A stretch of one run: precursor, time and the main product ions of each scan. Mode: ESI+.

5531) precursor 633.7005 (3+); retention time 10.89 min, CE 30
Tall, over 25%: 147.077 158.922 173.129 183.147 201.123 210.160 218.114 245.076 255.716 256.167 314.205 315.839 398.193 612.404 683.443 859.498 911.555 1103.593 1216.684.

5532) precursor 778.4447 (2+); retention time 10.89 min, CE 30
Tall, over 25%: 169.133 197.128 316.184 931.506 1002.575 1003.573 1030.583 1031.580 1212.707 1213.706 1240.703. Medium, 5 to 25%: 120.080 129.102 170.137 183.150 189.631 201.123 211.145 219.135 229.118 308.197 317.195 526.329 784.430 903.516 904.496 932.504 1012.590 1214.714 1241.697 1409.800. Short, up to 5%: 194.799.

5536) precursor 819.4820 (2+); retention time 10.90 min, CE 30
Tall, over 25%: 129.103 183.150 211.143 298.175 429.268 1209.704. Medium, 5 to 25%: 171.113 173.129 184.153 186.088 200.139 201.123 219.135 280.165 299.208 327.205 370.244 411.265 425.216 430.276 469.316 528.327 556.309 582.392 613.325 639.427 710.468 741.402 797.489 911.529 912.521 1024.615 1081.637 1098.672 1099.674 1210.705.

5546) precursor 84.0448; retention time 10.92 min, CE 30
Tall, over 25%: 84.045. Medium, 5 to 25%: 55.055 56.050.

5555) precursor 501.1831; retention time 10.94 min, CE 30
Tall, over 25%: 160.043 176.071. Medium, 5 to 25%: 114.038 120.081 122.028 148.077 168.033 202.073 217.063 220.042 335.109. Short, up to 5%: 56.924 80.968 83.050 116.071 131.102 136.007 161.044 165.992 177.073 179.049 237.930 279.078 297.089 301.117 317.979 321.362 345.363 453.434.

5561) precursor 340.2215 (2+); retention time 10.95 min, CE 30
Tall, over 25%: 59.050 158.117. Medium, 5 to 25%: 58.066 69.071 69.628 72.082 89.061 97.066 98.097 109.101 113.060 116.071 123.080 125.097 153.090 159.121 176.129 193.121 416.263. Short, up to 5%: 57.034 66.639 82.339 87.044 95.086 97.727 107.086 111.044 127.113 131.071 170.118 172.840 197.212 210.151 235.635 314.893.

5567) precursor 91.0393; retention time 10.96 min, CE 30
Tall, over 25%: 59.031 72.082 73.046. Medium, 5 to 25%: 58.034 65.039 70.066 77.041. Short, up to 5%: 56.022 63.058.

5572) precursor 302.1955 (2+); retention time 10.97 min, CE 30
Tall, over 25%: 69.884 158.117. Medium, 5 to 25%: 57.071 58.066 69.071 72.082 83.086 88.076 97.065 98.097 109.101 113.060 116.071 123.080 125.097 153.092 159.121 176.129 267.159. Short, up to 5%: 93.070 99.044 107.086 152.109 228.161 239.125 297.137 372.471 516.294.

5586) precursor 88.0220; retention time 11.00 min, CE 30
Tall, over 25%: 70.066. Medium, 5 to 25%: 72.999. Short, up to 5%: 56.051 60.082 68.050 69.071.

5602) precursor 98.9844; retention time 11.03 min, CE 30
Tall, over 25%: 98.985. Short, up to 5%: 55.055 58.029 70.066 71.050 81.071 83.086.

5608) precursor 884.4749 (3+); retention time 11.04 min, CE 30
Tall, over 25%: 201.123 225.122 243.134 247.130 769.757 841.429 1075.089 1075.592 1089.602 1139.602 1140.110 1140.624 1153.635 1154.116 1154.635 1261.175 1465.839 1466.793. Medium, 5 to 25%: 229.118 687.712 693.373 693.706 769.413 770.081 912.466 976.509 1019.037 1019.531 1028.510 1031.047 1040.053 1076.093 1083.560 1155.115 1186.623 1261.683.

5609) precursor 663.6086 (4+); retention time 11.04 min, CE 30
Tall, over 25%: 183.112 187.108 201.123 215.102 225.122 229.119 243.134 247.130 627.344 627.673 684.386 687.371 687.712 688.035 693.376 693.705 694.047 769.419 769.755 770.078 841.425 897.979 911.969 912.466 976.016 976.511 1019.034 1030.551 1039.544 1040.057 1075.090 1139.592 1140.115 1153.622 1154.118 1154.652.

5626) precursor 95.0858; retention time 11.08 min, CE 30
Tall, over 25%: 67.055 95.086. Medium, 5 to 25%: 55.055 93.071.

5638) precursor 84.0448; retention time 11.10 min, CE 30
Tall, over 25%: 84.045. Medium, 5 to 25%: 55.055 56.050. Short, up to 5%: 53.039 56.966 68.025 71.953 74.070 80.900.

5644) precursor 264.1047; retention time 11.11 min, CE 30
Tall, over 25%: 58.945 62.075 73.066 74.913 101.060 128.053 169.087 177.127 193.121 219.175 229.141.

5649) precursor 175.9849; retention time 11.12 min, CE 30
Tall, over 25%: 88.022 130.033. Medium, 5 to 25%: 84.960 114.957 115.964 116.972 117.980 131.036 132.967. Short, up to 5%: 86.007 89.026 90.018 98.985 143.959 161.969.

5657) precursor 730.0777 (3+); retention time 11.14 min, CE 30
Tall, over 25%: 169.133 185.165 213.159 529.284 1025.517 1138.584. Medium, 5 to 25%: 161.901 186.167 197.128 211.143 230.539 262.121 316.164 336.234 430.208 501.285 512.256 556.296 556.632 573.341 642.366 749.898 833.937 911.450 936.487 1008.507 1139.605 1630.496 1666.874.

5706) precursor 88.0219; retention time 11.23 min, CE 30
Tall, over 25%: 70.066. Medium, 5 to 25%: 69.071 72.999. Short, up to 5%: 56.050.

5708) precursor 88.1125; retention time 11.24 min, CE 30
Tall, over 25%: 70.066. Medium, 5 to 25%: 72.999. Short, up to 5%: 56.050 60.082 68.050 69.071 71.069 72.082.

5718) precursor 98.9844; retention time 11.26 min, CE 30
Tall, over 25%: 98.985. Short, up to 5%: 55.055 58.029 71.050 83.086.

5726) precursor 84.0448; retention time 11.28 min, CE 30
Tall, over 25%: 84.045. Medium, 5 to 25%: 55.055 56.050. Short, up to 5%: 53.039 57.035 67.055 71.952 78.049.

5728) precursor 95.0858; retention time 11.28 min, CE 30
Tall, over 25%: 67.055 95.086. Medium, 5 to 25%: 53.039 55.055 71.095.

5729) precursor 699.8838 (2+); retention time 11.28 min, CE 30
Tall, over 25%: 169.133 197.128 312.155. Medium, 5 to 25%: 129.102 132.103 155.082 159.091 173.129 183.150 201.125 211.145 216.136 219.135 242.116 313.157 327.205 355.198 397.245 425.233 512.267 630.324 729.391 887.505 970.521 974.519 984.492 1071.520 1202.638 1301.721. Short, up to 5%: 113.041 216.428 429.270 495.272 541.276 844.428 1129.745.

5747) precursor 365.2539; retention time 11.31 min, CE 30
Tall, over 25%: 320.196. Medium, 5 to 25%: 58.066 321.197. Short, up to 5%: 57.035 97.065 99.045 140.144 163.014 175.930 352.227.

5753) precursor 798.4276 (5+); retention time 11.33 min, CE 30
Tall, over 25%: 416.214 659.823 710.127 734.386 807.428 812.940 813.182 836.432 837.442 865.963 866.470 906.460 913.803 914.144 1018.206 1018.545 1050.897 1051.220 1051.543 1051.899 1083.563 1084.240 1084.578 1121.578 1121.934 1122.255 1122.612 1123.290 1161.592 1162.080 1188.640 1197.119 1205.610 1328.681 1384.736 1462.757.

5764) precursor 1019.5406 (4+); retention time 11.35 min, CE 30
Tall, over 25%: 416.213 906.481 915.735 948.009 955.161 955.491 955.834 956.171 969.784 969.987 970.262 988.518 988.847 989.195 1050.220 1050.575 1050.897 1051.218 1077.569 1083.253 1083.590 1083.891 1115.945 1116.250 1116.609 1116.919 1154.308 1154.606 1154.907 1210.623 1260.328 1260.668 1261.008 1292.681 1293.034 1433.749.

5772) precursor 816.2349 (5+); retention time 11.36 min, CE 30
Tall, over 25%: 310.141 416.214 709.875 716.869 787.919 788.173 807.080 807.413 812.434 812.697 812.940 813.174 836.429 837.212 837.439 837.692 837.947 865.962 866.201 866.470 906.149 906.486 913.515 955.499 955.835 956.172 988.842 989.196 1013.197 1051.220 1083.596 1083.935 1084.240 1122.255 1122.576 1154.602.

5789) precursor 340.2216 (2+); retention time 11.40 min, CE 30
Tall, over 25%: 158.117. Medium, 5 to 25%: 59.050 98.097 99.081 113.060 116.071 125.097 142.122 159.122 176.129. Short, up to 5%: 57.035 58.066 69.071 72.082 81.071 85.065 89.061 103.076 124.113 165.091 175.112 193.121 221.118 239.128.

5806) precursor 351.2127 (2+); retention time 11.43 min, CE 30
Tall, over 25%: 98.097 116.071 158.117 334.214 544.313 545.314. Medium, 5 to 25%: 70.098 72.082 87.045 88.076 113.060 114.091 159.121 167.105 239.090 335.213 351.213 423.236. Short, up to 5%: 57.071 58.066 59.050 69.071 85.066 90.627 95.086 100.076 112.924 115.076 127.036 174.114 202.302 207.135 267.163 300.528 440.257 572.301.

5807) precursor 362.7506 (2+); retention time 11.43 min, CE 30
Tall, over 25%: 158.117. Medium, 5 to 25%: 51.764 57.035 58.066 59.050 72.566 82.606 85.065 88.076 89.060 97.065 98.097 99.044 101.060 111.081 113.060 115.075 116.108 121.102 123.080 125.097 127.076 136.062 137.096 144.363 157.087 159.121 193.121 202.125 430.395 441.689 513.302.

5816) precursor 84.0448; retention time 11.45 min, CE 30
Tall, over 25%: 84.045. Medium, 5 to 25%: 55.055 56.050. Short, up to 5%: 53.039 56.966 80.891.

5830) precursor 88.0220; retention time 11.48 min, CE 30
Tall, over 25%: 70.066. Medium, 5 to 25%: 69.071 72.999. Short, up to 5%: 56.050 60.082 68.050.

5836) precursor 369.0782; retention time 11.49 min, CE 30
Tall, over 25%: 261.021 275.036 369.078. Medium, 5 to 25%: 262.024. Short, up to 5%: 123.044 153.001 276.043 287.109 288.113.

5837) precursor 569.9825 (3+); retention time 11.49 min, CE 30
Tall, over 25%: 175.118 186.088 647.349 648.353 705.412 797.960 798.451. Medium, 5 to 25%: 120.081 129.102 183.150 188.102 324.183 324.682 370.177 400.715 420.189 437.216 465.749 474.753 475.775 550.297 551.303 669.888 688.384 692.427 705.910 760.448 763.460 798.944 801.434 921.555 942.358 948.507 1033.601 1035.621 1237.186.

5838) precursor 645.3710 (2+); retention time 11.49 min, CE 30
Tall, over 25%: 229.154 1033.585 1034.594. Medium, 5 to 25%: 114.056 120.081 186.088 188.102 230.158 299.134 370.170 460.765 465.749 517.296 565.825 801.434 920.501 921.502 948.508 991.591 1061.589 1062.594. Short, up to 5%: 171.077 342.237 461.263 466.255 517.799 673.338 690.375 763.460 931.479 932.504 947.510 949.505 1017.559 1035.589 1063.580.

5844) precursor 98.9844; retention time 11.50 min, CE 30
Tall, over 25%: 98.985. Short, up to 5%: 55.055 70.066 71.050 83.086.

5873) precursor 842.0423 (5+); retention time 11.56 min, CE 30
Tall, over 25%: 314.152 399.190 416.214 788.173 807.929 812.434 812.698 813.182 830.430 836.432 837.190 837.442 865.963 866.230 904.238 915.509 946.487 955.163 955.499 955.835 965.778 970.005 988.194 988.842 1045.554 1050.897 1051.576 1083.597 1083.901 1116.253 1116.926 1122.612 1154.602 1154.937 1260.669 1433.747.

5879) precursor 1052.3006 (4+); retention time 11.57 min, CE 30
Tall, over 25%: 314.152 416.212 530.256 955.163 955.835 970.029 970.263 988.194 988.511 1083.258 1083.588 1083.901 1084.240 1116.293 1116.607 1116.925 1153.969 1154.284 1154.602 1154.937 1254.661 1260.329 1260.668 1261.008 1292.373 1292.681 1293.034 1293.343 1293.696 1433.232 1482.264 1519.822 1576.843 1730.951. Medium, 5 to 25%: 1050.574 1682.408.

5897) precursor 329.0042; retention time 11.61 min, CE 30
Tall, over 25%: 98.985. Medium, 5 to 25%: 174.993. Short, up to 5%: 73.066 176.990 297.045.

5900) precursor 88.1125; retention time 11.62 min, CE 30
Tall, over 25%: 70.066. Medium, 5 to 25%: 72.999. Short, up to 5%: 56.050 60.082 69.071 71.069 72.045.

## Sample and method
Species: Homo sapiens
Mass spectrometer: Agilent 6545 QTOF
Material: breast cancer cells
Genotype: KDM2B knockdown (shKDM2B)
Extract: 80% methanol
Strain: MDA-MB-231
This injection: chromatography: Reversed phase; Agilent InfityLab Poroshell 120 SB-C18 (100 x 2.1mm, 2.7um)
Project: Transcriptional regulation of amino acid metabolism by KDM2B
